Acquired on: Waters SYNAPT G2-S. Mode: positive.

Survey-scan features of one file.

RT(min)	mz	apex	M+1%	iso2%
10.97	790.604	4.8e2	-	-
10.97	787.679	4.5e2	66	-
10.97	171.119	4.2e2	-	-
10.97	138.055	3.7e2	-	-
10.97	685.617	2.9e2	-	-
10.97	293.208	2.8e2	-	-
10.97	329.155	2.8e2	-	-
10.97	319.223	2.7e2	-	-
10.97	307.152	2.7e2	-	-
10.97	789.654	2.6e2	-	-
10.97	361.148	2.4e2	-	-
10.97	120.081	2.4e2	-	-
11.02	821.659	1.6e3	-	-
11.02	811.648	1.0e3	-	-
11.02	785.614	8.1e2	41	-
11.02	815.612	8.0e2	-	-
11.02	717.595	7.1e2	-	-
11.02	796.650	7.0e2	-	-
11.02	839.703	5.8e2	-	-
11.02	736.649	5.5e2	-	-
11.02	690.573	5.0e2	-	-
11.02	826.698	4.3e2	-	-
11.02	645.576	4.0e2	-	-
11.02	755.613	3.7e2	-	-
11.02	849.737	2.6e2	-	-
11.02	833.713	2.2e2	-	-
11.10	659.593	1.7e3	-	-
11.10	848.680	1.4e3	-	-
11.10	787.639	1.0e3	-	-
11.10	136.112	1.0e3	-	-
11.10	710.628	5.3e2	-	-
11.10	790.679	4.8e2	-	-
11.10	799.678	4.6e2	65	-
11.10	845.653	4.5e2	-	-
11.10	367.336	4.5e2	-	-
11.10	827.610	4.3e2	-	-
11.10	221.163	4.3e2	-	-
11.10	801.617	4.1e2	-	-
11.10	726.658	4.0e2	-	-
11.10	823.669	3.9e2	-	-
11.10	789.638	3.6e2	-	-
11.10	123.100	3.2e2	-	-
11.10	782.720	2.6e2	-	-
11.10	352.897	2.5e2	-	-
11.10	192.139	2.3e2	-	-
11.16	765.670	5.0e2	-	-
11.16	766.691	4.7e2	-	-
11.16	220.112	3.9e2	-	-
11.24	617.511	1.0e3	-	-
11.24	611.422	5.1e2	-	-
11.24	549.487	3.1e2	-	-
11.24	699.625	2.8e2	-	-
11.24	830.732	2.3e2	-	-
11.30	842.702	1.1e3	-	-
11.30	772.609	7.8e2	-	-
11.30	826.622	4.9e2	-	-
11.30	745.600	4.1e2	-	-
11.30	783.599	3.6e2	-	-
11.30	163.123	3.4e2	-	-
11.30	754.660	2.4e2	-	-
11.38	137.108	9.6e2	-	-
11.38	331.208	8.7e2	-	-
11.38	711.628	4.2e2	-	-
11.38	327.250	3.5e2	-	-
11.38	718.604	2.8e2	-	-
11.43	138.092	4.4e2	-	-
11.43	159.101	3.5e2	-	-
11.43	133.076	2.4e2	-	-
11.49	811.640	1.6e3	-	-
11.49	661.463	1.3e3	-	-
11.49	818.643	4.4e2	-	-
11.49	136.062	3.4e2	-	-
11.49	760.621	3.2e2	-	-
11.49	232.170	3.1e2	-	-
11.49	731.602	3.1e2	-	-
11.57	199.180	1.5e3	-	-
11.57	815.661	1.4e3	-	-
11.57	839.655	6.8e2	-	-
11.57	759.637	6.6e2	-	-
11.57	317.120	5.6e2	-	-
11.57	846.660	4.2e2	-	-
11.57	329.229	4.0e2	-	-
11.57	839.707	3.9e2	-	-
11.57	175.085	3.8e2	-	-
11.57	787.605	3.2e2	-	-
11.57	571.470	3.1e2	-	-
11.57	214.252	2.8e2	-	-
11.57	769.593	2.4e2	-	-
11.57	180.102	2.3e2	-	-
11.57	262.180	2.0e2	-	-
11.63	617.517	9.2e2	-	-
11.63	163.098	7.4e2	-	-
11.63	590.488	5.2e2	-	-
11.63	844.643	5.2e2	-	-
11.63	766.677	3.9e2	-	-
11.63	152.082	3.8e2	-	-
11.63	811.716	3.6e2	-	-
11.63	188.118	3.6e2	-	-
11.63	547.472	3.5e2	-	-
11.63	812.686	3.3e2	-	-
